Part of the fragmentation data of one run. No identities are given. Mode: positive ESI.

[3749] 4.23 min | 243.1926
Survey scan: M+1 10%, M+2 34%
60.082 ... 4%
104.109 ... 100%

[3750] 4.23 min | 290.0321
83.977 ... 3%
86.098 ... 3%
98.978 ... 100%
104.111 ... 75%
108.999 ... 4%
116.002 ... 3%
140.038 ... 6%
153.022 ... 6%
170.053 ... 16%
212.069 ... 3%
213.048 ... 3%
230.084 ... 13%

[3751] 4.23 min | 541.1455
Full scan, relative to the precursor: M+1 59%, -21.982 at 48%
79.982 ... 33%
98.979 ... 100%
119.858 ... 33%
153.029 ... 33%
170.057 ... 67%
223.071 ... 67%
230.084 ... 67%
260.250 ... 33%
264.907 ... 33%
312.023 ... 33%
322.994 ... 33%
362.807 ... 33%
399.095 ... 33%
470.204 ... 67%

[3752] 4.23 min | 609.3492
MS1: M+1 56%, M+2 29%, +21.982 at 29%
95.071 ... 50%
118.906 ... 50%
136.082 ... 50%
176.082 ... 100%
198.094 ... 50%
216.112 ... 50%
321.667 ... 50%
333.173 ... 50%
343.149 ... 50%
378.452 ... 50%
379.185 ... 50%
396.650 ... 50%
417.130 ... 100%
418.127 ... 50%

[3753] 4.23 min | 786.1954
76.893 ... 25%
118.080 ... 25%
176.067 ... 25%
454.206 ... 25%
546.199 ... 25%
609.224 ... 25%
637.415 ... 25%
655.197 ... 75%
689.614 ... 25%
693.587 ... 25%
720.714 ... 25%
724.235 ... 25%
732.225 ... 25%
786.205 ... 100%

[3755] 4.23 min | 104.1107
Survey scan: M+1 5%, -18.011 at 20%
44.051 ... 32%
45.037 ... 31%
58.068 ... 72%
59.076 ... 6%
60.084 ... 100%
104.111 ... 11%

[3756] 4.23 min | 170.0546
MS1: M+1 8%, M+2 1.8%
44.050 ... 12%
45.033 ... 6%
56.964 ... 4%
58.066 ... 100%
59.075 ... 8%
60.082 ... 90%
104.109 ... 17%

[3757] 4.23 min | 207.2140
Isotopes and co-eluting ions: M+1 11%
60.083 ... 6%
104.109 ... 100%

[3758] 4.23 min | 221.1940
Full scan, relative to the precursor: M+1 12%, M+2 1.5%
60.082 ... 3%
104.109 ... 100%

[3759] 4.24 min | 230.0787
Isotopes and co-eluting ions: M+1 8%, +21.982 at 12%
54.986 ... 5%
56.965 ... 8%
60.084 ... 3%
71.953 ... 2%
98.978 ... 75%
104.111 ... 100%
153.027 ... 2%

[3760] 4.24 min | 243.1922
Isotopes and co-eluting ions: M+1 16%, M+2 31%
60.083 ... 4%
98.978 ... 2%
104.109 ... 100%

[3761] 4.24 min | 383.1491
60.078 ... 5%
77.113 ... 5%
86.098 ... 15%
95.993 ... 5%
104.109 ... 87%
132.109 ... 21%
170.053 ... 21%
187.054 ... 10%
252.053 ... 15%
270.060 ... 21%
301.154 ... 48%
323.138 ... 100%
341.149 ... 10%
383.153 ... 37%

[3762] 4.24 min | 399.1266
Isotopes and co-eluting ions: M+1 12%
56.889 ... 4%
59.030 ... 4%
111.902 ... 4%
256.970 ... 8%
268.031 ... 19%
270.046 ... 8%
286.040 ... 47%
301.150 ... 8%
304.157 ... 8%
313.144 ... 15%
323.145 ... 12%
342.064 ... 8%
357.111 ... 8%
399.128 ... 100%

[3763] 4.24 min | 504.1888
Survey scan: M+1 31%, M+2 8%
124.158 ... 2%
131.866 ... 2%
141.028 ... 2%
196.982 ... 5%
233.243 ... 2%
240.977 ... 2%
247.038 ... 2%
256.959 ... 5%
264.049 ... 2%
286.035 ... 5%
306.903 ... 5%
399.134 ... 9%
470.213 ... 5%
504.187 ... 100%

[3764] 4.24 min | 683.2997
45.031 ... 9%
152.111 ... 9%
165.184 ... 9%
176.082 ... 9%
186.858 ... 9%
217.965 ... 9%
289.184 ... 9%
312.266 ... 9%
341.931 ... 9%
504.200 ... 34%
504.692 ... 17%
552.203 ... 17%
623.294 ... 43%
683.306 ... 100%

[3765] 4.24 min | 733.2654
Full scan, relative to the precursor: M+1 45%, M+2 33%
53.987 ... 14%
54.906 ... 14%
103.960 ... 14%
176.926 ... 14%
193.209 ... 14%
243.109 ... 14%
318.102 ... 14%
395.830 ... 14%
416.376 ... 14%
442.292 ... 14%
469.013 ... 14%
623.277 ... 29%
683.284 ... 43%
733.256 ... 100%

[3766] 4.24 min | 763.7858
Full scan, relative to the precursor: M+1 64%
41.948 ... 50%
72.064 ... 50%
102.898 ... 50%
146.083 ... 50%
176.067 ... 50%
183.232 ... 50%
249.073 ... 50%
369.654 ... 50%
440.188 ... 50%
468.897 ... 50%
483.538 ... 50%
546.035 ... 50%
631.122 ... 50%
733.256 ... 100%

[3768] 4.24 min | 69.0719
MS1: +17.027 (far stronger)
41.041 ... 100%
41.954 ... 43%
46.062 ... 50%
46.385 ... 50%
49.961 ... 43%
53.005 ... 43%
53.253 ... 43%
53.838 ... 43%
55.329 ... 43%
55.965 ... 43%
56.951 ... 43%
57.614 ... 43%
57.811 ... 43%
58.058 ... 43%

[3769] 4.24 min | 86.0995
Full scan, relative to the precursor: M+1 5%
41.040 ... 48%
42.035 ... 49%
43.043 ... 5%
44.051 ... 100%
56.050 ... 87%
57.059 ... 61%
58.066 ... 3%
70.066 ... 20%
71.077 ... 2%

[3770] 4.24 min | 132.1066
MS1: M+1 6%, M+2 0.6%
41.040 ... 51%
43.055 ... 4%
44.051 ... 100%
45.034 ... 4%
56.051 ... 8%
57.059 ... 15%
58.067 ... 4%
69.072 ... 65%
86.099 ... 68%

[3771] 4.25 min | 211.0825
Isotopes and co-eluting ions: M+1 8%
41.040 ... 3%
44.051 ... 14%
56.048 ... 7%
56.966 ... 25%
58.068 ... 4%
67.055 ... 3%
69.072 ... 75%
70.067 ... 3%
82.984 ... 3%
83.977 ... 4%
86.099 ... 100%
108.016 ... 4%
140.042 ... 4%
170.056 ... 5%

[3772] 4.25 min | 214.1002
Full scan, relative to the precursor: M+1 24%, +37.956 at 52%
41.039 ... 9%
44.050 ... 26%
56.966 ... 17%
69.072 ... 26%
70.064 ... 9%
77.042 ... 17%
79.077 ... 9%
83.003 ... 75%
86.099 ... 95%
97.066 ... 17%
101.011 ... 26%
111.008 ... 100%
140.045 ... 17%
168.092 ... 43%

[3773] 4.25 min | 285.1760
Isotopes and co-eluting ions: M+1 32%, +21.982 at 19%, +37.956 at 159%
56.966 ... 31%
69.077 ... 15%
82.999 ... 31%
86.098 ... 100%
110.086 ... 31%
111.008 ... 31%
112.010 ... 31%
152.064 ... 31%
154.077 ... 77%
165.061 ... 31%
170.058 ... 77%
179.063 ... 31%
222.140 ... 31%
239.172 ... 31%

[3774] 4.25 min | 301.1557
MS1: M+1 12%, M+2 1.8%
56.966 ... 19%
72.962 ... 4%
83.979 ... 6%
86.099 ... 17%
108.014 ... 5%
111.014 ... 3%
124.048 ... 7%
140.042 ... 12%
142.056 ... 6%
153.025 ... 18%
170.056 ... 100%
179.061 ... 5%
188.067 ... 10%
301.157 ... 4%

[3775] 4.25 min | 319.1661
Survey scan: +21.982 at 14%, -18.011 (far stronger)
56.964 ... 11%
83.979 ... 11%
86.098 ... 19%
98.976 ... 8%
125.028 ... 11%
140.048 ... 11%
142.019 ... 8%
146.925 ... 8%
152.047 ... 11%
153.027 ... 15%
170.053 ... 100%
188.065 ... 19%
221.038 ... 8%
301.150 ... 11%

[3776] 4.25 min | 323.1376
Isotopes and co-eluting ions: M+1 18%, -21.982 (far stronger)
86.099 ... 53%
98.978 ... 53%
104.107 ... 40%
112.843 ... 13%
119.975 ... 13%
120.081 ... 26%
128.007 ... 13%
132.106 ... 26%
170.058 ... 26%
171.075 ... 26%
192.062 ... 26%
226.944 ... 26%
240.995 ... 100%
323.140 ... 40%

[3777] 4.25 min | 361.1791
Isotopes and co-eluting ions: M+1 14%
56.966 ... 6%
98.978 ... 65%
124.047 ... 9%
140.040 ... 6%
153.027 ... 22%
170.055 ... 100%
188.067 ... 9%
230.080 ... 70%
283.150 ... 6%
284.123 ... 15%
301.157 ... 99%
319.163 ... 12%
320.133 ... 22%
329.135 ... 6%

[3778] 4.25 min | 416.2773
98.979 ... 14%
129.057 ... 4%
132.108 ... 4%
140.042 ... 3%
153.024 ... 3%
170.053 ... 15%
230.080 ... 8%
239.168 ... 4%
267.167 ... 8%
285.176 ... 100%
301.157 ... 10%
303.192 ... 7%
320.131 ... 7%
356.058 ... 4%

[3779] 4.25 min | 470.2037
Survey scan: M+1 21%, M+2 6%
171.040 ... 1%
237.991 ... 1%
239.166 ... 1%
245.004 ... 1%
285.178 ... 6%
303.192 ... 1%
320.123 ... 1%
328.047 ... 2%
339.117 ... 1%
341.118 ... 1%
357.111 ... 5%
413.662 ... 2%
429.147 ... 2%
470.203 ... 100%

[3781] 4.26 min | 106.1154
41.041 ... 12%
41.945 ... 5%
43.006 ... 5%
44.052 ... 17%
45.036 ... 12%
46.041 ... 12%
47.041 ... 40%
47.964 ... 6%
58.068 ... 44%
59.072 ... 23%
60.083 ... 100%
61.086 ... 35%
62.088 ... 17%
91.056 ... 6%

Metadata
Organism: Homo sapiens
Mass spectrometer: ABI Sciex 6600 TripleTOF
Sample: genotype: wild type; strain: MCF-7; material: breast cancer cells; chromatography: Reversed phase; ACQUITY UPLC BEH Amide (100 x 2.1mm,1.7um)
Title: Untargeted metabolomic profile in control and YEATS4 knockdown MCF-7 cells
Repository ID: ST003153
